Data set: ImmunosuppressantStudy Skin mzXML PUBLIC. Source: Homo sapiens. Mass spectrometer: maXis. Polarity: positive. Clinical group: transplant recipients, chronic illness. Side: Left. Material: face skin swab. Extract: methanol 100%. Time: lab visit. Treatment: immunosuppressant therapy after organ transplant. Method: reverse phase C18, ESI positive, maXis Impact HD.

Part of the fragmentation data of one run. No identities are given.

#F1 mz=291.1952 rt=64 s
161.0592 100
133.0668 53
139.0393 19
162.0631 16
179.0704 15
123.0430 13
91.0554 11
118.0457 10
201.0893 10
197.0490 8

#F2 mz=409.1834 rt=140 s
409.1827 100
278.1606 25
279.1651 13
184.0701 12
260.1550 10
190.0538 10
209.0793 10
253.0947 10
225.1189 9
207.0376 8

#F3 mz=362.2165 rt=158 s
181.0503 100
167.0718 27
163.0761 22
182.0510 18
125.0972 18
137.0620 18
139.0421 15
187.1138 13
140.0462 12
153.0932 12

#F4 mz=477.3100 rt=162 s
181.0508 100
279.1364 73
211.0801 59
261.1283 47
133.0868 41
158.9979 39
297.1505 35
89.0608 34
151.0427 33
475.1293 32

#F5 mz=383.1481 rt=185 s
249.1416 100
248.1397 37
381.2186 25
150.0659 22
381.1893 16
151.0725 10
225.1119 10
250.1442 10
239.0910 10
211.0940 9

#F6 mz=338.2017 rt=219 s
338.2019 100
107.0789 50
133.1015 50
229.0466 48
119.0845 44
176.0327 43
336.1920 42
187.0785 41
321.2222 41
111.0453 40

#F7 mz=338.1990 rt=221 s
338.2006 100
107.0876 89
279.1560 49
111.0830 48
109.0992 47
253.1168 41
263.1016 40
187.1180 38
336.1876 38
145.0533 35

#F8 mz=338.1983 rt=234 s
319.1876 100
338.2020 89
135.0844 81
149.0939 69
107.0872 59
250.9827 57
209.1123 54
97.0650 53
217.1204 53
291.1628 53

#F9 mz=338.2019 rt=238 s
338.2033 100
287.1665 50
319.1858 49
151.1105 41
177.0979 37
293.1807 34
91.0545 32
131.0893 32
324.6757 29
117.0721 28

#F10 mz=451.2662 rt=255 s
451.2659 100
449.2494 35
245.1411 26
433.2537 17
333.1696 14
167.0687 12
191.0691 11
335.1791 11
133.0990 11
101.0607 10

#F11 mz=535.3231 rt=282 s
535.3266 100
533.3093 48
419.2403 29
184.0736 24
393.2247 24
335.1877 23
309.1663 22
477.2821 22
292.1628 20
229.1190 18

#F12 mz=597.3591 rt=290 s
597.3575 100
595.3363 28
184.0757 26
379.2083 24
107.0887 22
353.2310 21
163.1130 20
153.0889 19
409.2595 16
193.1223 16

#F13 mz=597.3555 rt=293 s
597.3597 100
595.3435 17
579.3517 16
227.1291 10
109.1028 10
379.2179 9
125.0984 9
189.1155 9
595.3139 8
99.0463 8

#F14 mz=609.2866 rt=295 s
609.2906 100
227.1306 28
209.0780 26
607.3465 24
267.1622 20
153.0927 19
125.0965 18
95.0929 18
175.1145 16
293.2146 15

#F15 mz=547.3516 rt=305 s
547.3594 100
545.3452 28
227.1288 25
125.0958 21
147.1171 19
245.1413 18
207.1420 17
249.1441 17
189.1123 16
193.1222 16

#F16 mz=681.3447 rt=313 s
681.3467 100
267.1199 27
493.2443 22
265.1212 17
679.3422 14
679.4042 14
184.0725 13
678.3997 12
227.1291 12
381.2225 12

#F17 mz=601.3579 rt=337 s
227.1292 100
189.1127 67
397.2230 41
125.0973 33
171.1031 29
415.2324 27
413.2525 22
109.1020 18
228.1307 18
123.1183 16

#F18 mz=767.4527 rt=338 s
767.4506 100
765.4399 20
764.4316 14
579.3463 13
437.2130 13
193.1610 11
189.1132 11
227.1296 10
580.3549 9
193.1188 9

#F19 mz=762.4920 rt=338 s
227.1286 100
415.2333 55
189.1142 39
397.2240 33
569.3384 31
277.2148 25
760.4300 24
399.2368 22
416.2440 22
241.1463 18

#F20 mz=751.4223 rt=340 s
751.4221 100
749.4085 51
227.1252 27
193.1218 15
423.2019 14
184.0724 13
511.2561 13
597.3126 13
351.2102 13
293.2128 12

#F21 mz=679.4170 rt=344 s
679.4175 100
677.3525 30
227.1993 17
107.0868 13
227.1268 11
184.0746 11
491.3103 9
155.1105 9
111.0453 8
493.2449 8

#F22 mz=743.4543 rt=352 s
227.1293 100
415.2319 32
189.1128 26
397.2223 25
227.2010 24
245.1393 20
399.2379 19
569.3289 15
275.2009 14
228.1310 13

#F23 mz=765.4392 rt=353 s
765.4376 100
227.1264 41
763.4238 28
277.2136 20
437.2148 16
189.1134 15
397.2242 12
577.3441 12
521.3627 10
251.1257 10

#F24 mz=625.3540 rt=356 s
622.0297 100
623.0318 28
540.0049 20
625.3510 16
558.0161 7
623.4191 5
209.1154 5
541.0156 5
393.9686 5
475.9936 4

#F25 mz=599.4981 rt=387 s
300.2535 100
90.0564 49
301.2573 15
211.2061 12
109.1037 6
95.0882 5
302.2589 4
212.2100 3
282.2396 2
91.0596 2

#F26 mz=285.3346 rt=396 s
285.3341 100
145.1003 28
85.0632 24
95.0877 24
109.0998 23
258.1538 22
181.0912 21
244.0744 21
111.0830 20
268.3048 16

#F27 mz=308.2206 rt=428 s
161.0972 100
135.0458 63
161.0611 41
133.0665 11
146.0750 10
177.0563 5
109.0663 5
162.0630 5
91.0567 4
179.0765 4

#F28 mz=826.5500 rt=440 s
423.2734 100
424.2747 50
283.2616 18
824.5601 17
823.5053 14
312.2997 13
823.5551 13
184.0725 13
311.2997 13
133.1013 11

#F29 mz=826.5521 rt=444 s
355.0699 100
356.0715 22
373.0751 16
823.5059 13
424.2723 13
423.3044 12
303.0196 11
823.5617 10
824.5623 10
357.0689 10

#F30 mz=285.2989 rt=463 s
285.2948 100
88.0798 55
102.0927 47
97.0658 40
121.1022 39
91.0555 38
107.0865 38
130.1205 34
93.0720 33
111.0811 30

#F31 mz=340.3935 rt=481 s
340.3941 100
162.0996 15
151.1161 7
238.1219 6
152.1165 6
173.0072 5
227.1756 5
97.0681 4

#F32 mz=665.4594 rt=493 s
665.4579 100
309.2787 56
311.2929 47
184.0739 45
663.4691 44
495.2655 26
409.2197 24
505.3477 22
310.2827 17
125.0982 16

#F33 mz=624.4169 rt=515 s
622.0286 100
624.4141 42
540.0056 18
479.2937 9
477.9889 8
269.2489 7
197.0795 7
415.9721 7
257.1737 7
309.2767 7

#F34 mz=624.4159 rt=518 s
622.0286 100
624.4142 67
313.2007 46
479.2993 24
540.0031 18
257.1729 12
229.1436 11
622.4654 10
477.9879 9
201.1499 9

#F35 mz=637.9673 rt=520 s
283.2621 100
327.2533 89
493.3503 83
309.2771 57
167.0435 40
173.1524 36
494.3530 32
328.2561 31
311.2927 24
117.0906 19

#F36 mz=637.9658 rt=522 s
283.2632 100
309.2792 64
327.2552 44
493.3480 35
311.2950 31
310.2849 24
635.4523 23
284.2661 22
173.1550 20
167.0430 19

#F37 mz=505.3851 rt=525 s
505.3849 100
199.1693 6
271.0717 5
227.1992 4
270.3182 4
171.1439 4
228.2081 3
200.1631 3
255.2312 3
146.0913 3

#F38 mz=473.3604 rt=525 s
473.3604 100
191.1040 46
253.0429 12
471.3306 8
93.0738 8
411.3615 8
199.1484 7
109.0669 7
203.1835 7
237.1188 7

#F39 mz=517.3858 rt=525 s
235.1303 100
233.1148 75
517.3814 58
515.3557 22
236.1360 16
177.1294 13
261.1426 13
121.0594 12
183.0599 11
297.0911 11

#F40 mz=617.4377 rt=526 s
617.4387 100
333.1667 27
615.4241 8
331.1530 6
361.2021 4
334.1715 4
361.2342 4
225.1095 3
255.2218 3
332.1539 3

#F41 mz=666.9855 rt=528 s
311.2946 100
309.2774 88
173.1550 62
664.4694 36
283.2612 31
233.1763 26
231.1956 25
665.4719 24
664.6221 23
413.2624 22

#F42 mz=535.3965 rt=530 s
535.3962 100
282.2812 32
532.3673 10
191.1062 6
533.3777 6
165.0952 5
280.2609 5
179.1030 5
277.1497 5
489.3642 5

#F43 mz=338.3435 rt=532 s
149.1106 100
181.0886 95
191.1424 93
179.0959 90
95.0858 88
145.0821 88
121.1063 78
135.1178 76
319.1896 76
116.1088 73

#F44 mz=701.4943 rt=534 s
701.4951 100
417.2267 51
699.4833 34
415.2058 22
445.2494 15
418.2283 15
699.5584 14
416.2200 13
233.1120 11
261.1486 11

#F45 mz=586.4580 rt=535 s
411.3625 100
412.3671 37
329.2101 11
301.1426 9
397.3474 6
413.3737 6
302.1492 4
163.1487 3
303.1560 3
583.4428 3

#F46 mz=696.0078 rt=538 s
173.1552 100
117.0928 56
377.2318 50
231.1975 50
429.2814 36
153.0893 32
359.2188 29
183.1029 26
174.1579 26
115.1115 23

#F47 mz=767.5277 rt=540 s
767.5278 100
201.1494 17
623.4150 10
202.1538 3
481.3165 3
624.4162 3
764.5687 3
402.2875 3
283.2677 2
401.2900 2

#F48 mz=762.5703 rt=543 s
327.2531 100
201.1491 64
401.2889 21
527.3918 20
601.4283 19
328.2557 18
257.1723 10
528.3953 10
602.4298 7
402.2937 7

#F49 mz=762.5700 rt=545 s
327.2525 100
201.1490 45
759.5251 36
328.2577 27
283.2625 26
760.5421 26
255.2339 22
202.1549 20
621.4467 20
643.4338 19

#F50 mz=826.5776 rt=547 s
826.5760 100
227.2018 36
283.2654 26
545.3281 23
823.5729 21
824.5701 20
241.2205 20
375.2137 19
123.0349 18
515.3395 18

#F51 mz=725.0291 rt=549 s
173.1537 100
115.1129 72
231.1964 40
117.0930 27
371.2421 27
262.2553 25
369.2639 23
469.2878 23
289.2366 20
185.1344 20

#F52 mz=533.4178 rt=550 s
533.4165 100
531.3098 5
124.0961 3
531.3808 3
105.0741 3
131.0561 3
121.0615 2
123.0437 2
143.1456 2
90.9794 2

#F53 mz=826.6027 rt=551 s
255.2322 100
227.2012 94
256.2352 25
824.6247 15
228.2053 14
824.5607 12
383.2020 8
227.1622 7
823.5399 7
95.0890 7

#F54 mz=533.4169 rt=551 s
533.4156 100
530.4369 9
99.0435 8
93.0673 6
123.0437 6
207.1067 6
154.0557 5
177.1228 5
504.2827 5
197.1243 5

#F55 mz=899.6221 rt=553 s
899.6231 100
261.1719 66
203.1291 63
87.0459 54
227.2010 52
589.4213 37
897.6413 36
311.2957 31
145.0881 30
117.0933 29

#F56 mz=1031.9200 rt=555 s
207.1054 100
147.0472 77
133.0866 67
119.0538 64
163.0809 63
251.1307 61
89.0609 55
167.0561 45
239.0944 35
299.0642 30

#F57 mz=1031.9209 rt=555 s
133.0871 100
163.0798 91
147.0493 59
119.0543 56
251.1320 52
207.1056 51
89.0615 32
177.1139 29
115.0766 28
145.0681 26

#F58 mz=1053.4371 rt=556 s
133.0861 100
207.1060 65
119.0538 62
89.0604 56
163.0800 53
251.1305 53
177.1137 46
147.0477 43
167.0578 31
189.0953 30

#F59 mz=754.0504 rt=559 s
173.1543 100
227.2032 46
231.1964 38
115.1132 33
751.6000 32
233.1742 28
429.2834 27
241.2173 23
485.3408 20
427.2994 20

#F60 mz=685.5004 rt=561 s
401.2307 100
685.4987 56
402.2332 25
327.2499 20
683.4799 15
403.2393 11
682.5572 9
149.0977 9
163.1104 8
683.5679 8

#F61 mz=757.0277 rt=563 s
757.0301 100
311.2983 32
445.2554 20
754.5477 20
283.2607 18
117.0929 16
501.2926 16
315.1891 16
473.2881 16
284.2700 14

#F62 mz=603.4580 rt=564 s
347.2203 100
603.4569 31
348.2204 19
319.1890 16
601.4597 11
261.1507 6
317.1746 6
305.1777 6
179.0681 5
345.2007 5

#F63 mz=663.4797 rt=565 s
663.4792 100
309.2791 98
311.2932 55
661.4994 40
310.2827 22
497.3843 19
227.1976 12
312.3000 12
347.2183 9
376.2516 9

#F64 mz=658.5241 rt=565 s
497.3817 100
345.2040 69
309.2792 67
498.3845 61
375.2533 47
347.2178 31
656.4764 26
401.2329 22
344.2267 20
283.2647 18

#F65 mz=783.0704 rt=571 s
173.1540 100
781.4160 70
115.1110 42
174.1544 38
461.2884 30
231.1929 30
780.5862 30
501.2812 29
233.1756 28
429.2795 27

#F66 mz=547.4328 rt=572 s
263.1626 100
547.4333 18
264.1648 12
298.3490 6

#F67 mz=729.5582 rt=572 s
417.2248 100
727.5086 91
327.2504 78
447.2741 42
445.2527 37
418.2265 33
404.2469 31
235.1333 31
328.2541 31
403.2506 30

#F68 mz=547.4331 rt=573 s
263.1620 100
298.3452 35
547.4314 27
264.1633 16
545.4186 5
101.0606 4
151.1087 4
93.0750 3
84.0907 3
405.1830 3

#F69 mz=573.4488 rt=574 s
233.1148 100
573.4469 61
263.1640 50
264.1680 27
234.1202 20
227.2003 11
291.1979 11
269.1437 11
228.2137 6
235.1324 6

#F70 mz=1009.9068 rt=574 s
147.0487 100
119.0534 77
207.1048 75
133.0854 56
251.1307 56
163.0809 33
299.0604 31
239.0941 28
295.1575 27
89.0617 26

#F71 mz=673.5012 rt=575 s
673.4997 100
671.4893 25
361.2324 20
333.1668 15
389.2300 14
283.2610 13
359.1860 11
386.2379 8
334.1665 8
335.1828 7

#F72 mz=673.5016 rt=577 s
673.4986 100
333.1668 53
361.2347 53
671.4985 34
345.2388 28
389.2318 22
361.2025 20
334.1657 18
335.1742 17
670.4938 17

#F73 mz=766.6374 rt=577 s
255.2321 100
256.2360 24
227.2003 13
766.6375 9
763.5710 9
283.2625 7
764.5289 7
445.2982 6
483.2700 6
331.1914 6

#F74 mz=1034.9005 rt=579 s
1034.8989 100
207.1047 54
133.0866 46
119.0529 37
147.0495 28
251.1298 25
163.0795 21
227.2012 18
239.0976 15
283.2611 15

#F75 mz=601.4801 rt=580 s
261.1465 100
263.1619 46
601.4838 32
262.1501 22
347.2137 12
283.2672 12
275.1680 8
343.2453 8
163.1171 6
261.2414 5

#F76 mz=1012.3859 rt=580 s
1012.3829 100
133.0863 65
207.1064 57
147.0487 49
163.0794 46
119.0530 43
227.2000 31
189.0951 29
239.0940 24
177.1135 23

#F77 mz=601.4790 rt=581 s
261.1475 100
263.1625 35
601.4761 30
262.1502 20
289.1764 17
599.5456 15
275.1588 9
535.4326 9
97.0631 8
283.2559 8

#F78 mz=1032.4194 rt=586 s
133.0871 100
119.0531 92
147.0495 84
207.1059 71
163.0784 64
251.1290 53
89.0612 35
189.0926 30
239.0952 25
355.0685 25

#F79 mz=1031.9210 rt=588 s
207.1045 100
133.0873 89
147.0484 85
119.0534 81
163.0784 71
251.1324 56
89.0619 51
177.1141 41
189.0949 31
299.0640 28

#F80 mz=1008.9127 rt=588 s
207.1045 100
147.0479 93
163.0797 88
133.0868 83
119.0532 76
167.0569 41
89.0608 38
251.1324 36
177.1120 35
239.0953 33

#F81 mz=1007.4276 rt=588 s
207.1062 100
119.0532 97
147.0488 88
133.0860 87
163.0800 78
189.0934 48
251.1295 41
89.0613 31
167.0565 27
295.1574 24

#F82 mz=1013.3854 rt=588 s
1013.3809 100
1011.3846 64
147.0472 57
119.0528 57
133.0859 50
175.1351 40
283.2645 33
87.0456 31
208.1047 30
189.0935 29

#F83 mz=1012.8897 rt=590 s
1012.8862 100
283.2641 71
119.0535 53
133.0872 51
147.0478 49
251.1335 36
163.0799 30
227.2016 28
177.1131 28
239.0949 27

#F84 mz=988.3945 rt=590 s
133.0876 100
147.0500 87
119.0545 80
985.7153 77
207.1056 71
89.0621 65
189.0948 52
163.0798 47
511.2372 46
167.0548 42

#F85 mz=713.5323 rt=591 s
401.2305 100
713.5340 54
402.2339 29
711.5149 9
403.2353 9
431.2737 7
207.1371 5
710.5438 5
359.2175 5
135.1178 4

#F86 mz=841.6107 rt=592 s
838.6351 100
173.1528 79
841.5995 77
227.2035 59
117.0925 46
839.6429 46
255.2321 37
115.1125 32
185.1279 31
503.2939 31

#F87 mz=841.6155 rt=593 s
839.6464 100
839.6078 75
173.1541 66
283.2613 61
115.1116 55
838.6348 51
233.1749 46
525.8583 40
175.1319 39
233.1183 35

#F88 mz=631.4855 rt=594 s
347.2200 100
631.4815 43
209.0792 42
348.2228 19
629.5040 16
319.1884 14
345.2449 11
629.4644 10
317.1701 9
233.0757 9

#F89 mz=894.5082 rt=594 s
509.2425 100
147.0483 59
510.2488 52
511.2420 45
283.2609 20
195.0586 17
235.0986 17
256.2353 15
527.2524 15
251.0641 15

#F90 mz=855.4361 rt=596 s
855.4375 100
853.6456 23
511.2373 17
741.5637 13
147.0465 11
367.1335 11
853.6011 11
528.2430 10
512.2432 10
515.2548 10

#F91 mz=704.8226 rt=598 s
226.9522 100
158.9644 35
362.9272 16
430.9225 11
389.9074 8
87.0453 8
104.0736 7
362.8325 7
380.2563 7
223.9424 7
